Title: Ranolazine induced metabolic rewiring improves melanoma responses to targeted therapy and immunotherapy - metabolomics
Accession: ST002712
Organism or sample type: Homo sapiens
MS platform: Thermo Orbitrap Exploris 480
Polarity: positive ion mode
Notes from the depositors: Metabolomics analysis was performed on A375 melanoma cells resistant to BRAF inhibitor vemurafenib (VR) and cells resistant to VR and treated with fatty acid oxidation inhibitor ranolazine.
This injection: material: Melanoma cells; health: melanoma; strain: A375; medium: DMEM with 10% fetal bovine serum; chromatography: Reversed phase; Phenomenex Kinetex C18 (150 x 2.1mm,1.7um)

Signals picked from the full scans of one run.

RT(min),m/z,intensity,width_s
2.57,194.115,6.2e4,6
2.57,213.142,5.3e4,9
2.57,393.298,5.0e4,5
2.58,831.571,1.1e5,8
2.58,221.116,1.1e5,2
2.58,557.871,9.1e4,3
2.58,854.567,6.8e4,9
2.58,222.114,5.1e4,2
2.58,423.308,9.5e4,3
2.58,805.556,8.7e4,8
2.58,383.204,4.9e4,11
2.59,99.014,8.8e4,3
2.60,140.082,1.0e6,2
2.60,161.082,2.0e5,1
2.60,101.035,1.8e5,2
2.60,406.748,1.2e5,11
2.60,188.093,5.6e4,1
2.60,378.321,4.7e5,2
2.60,674.463,5.3e4,1
2.60,112.519,4.8e4,4
2.61,600.468,1.1e5,2
2.61,556.442,3.3e5,3
2.62,227.411,7.8e4,1
2.62,202.135,8.8e4,2
2.63,512.416,8.2e5,2
2.64,112.112,4.5e5,15
2.64,151.098,1.8e5,1
2.64,517.371,1.2e5,3
2.64,407.250,7.0e4,6
2.64,209.946,6.9e4,16
2.64,644.495,5.2e4,4
2.64,429.319,7.4e5,2
2.64,385.293,3.5e5,3
2.64,473.345,3.4e5,2
2.64,176.106,1.6e5,5
2.64,227.408,1.4e5,5
2.64,135.079,1.2e5,4
2.64,148.087,1.1e5,6
2.64,407.279,9.8e4,2
2.64,429.261,9.8e4,2
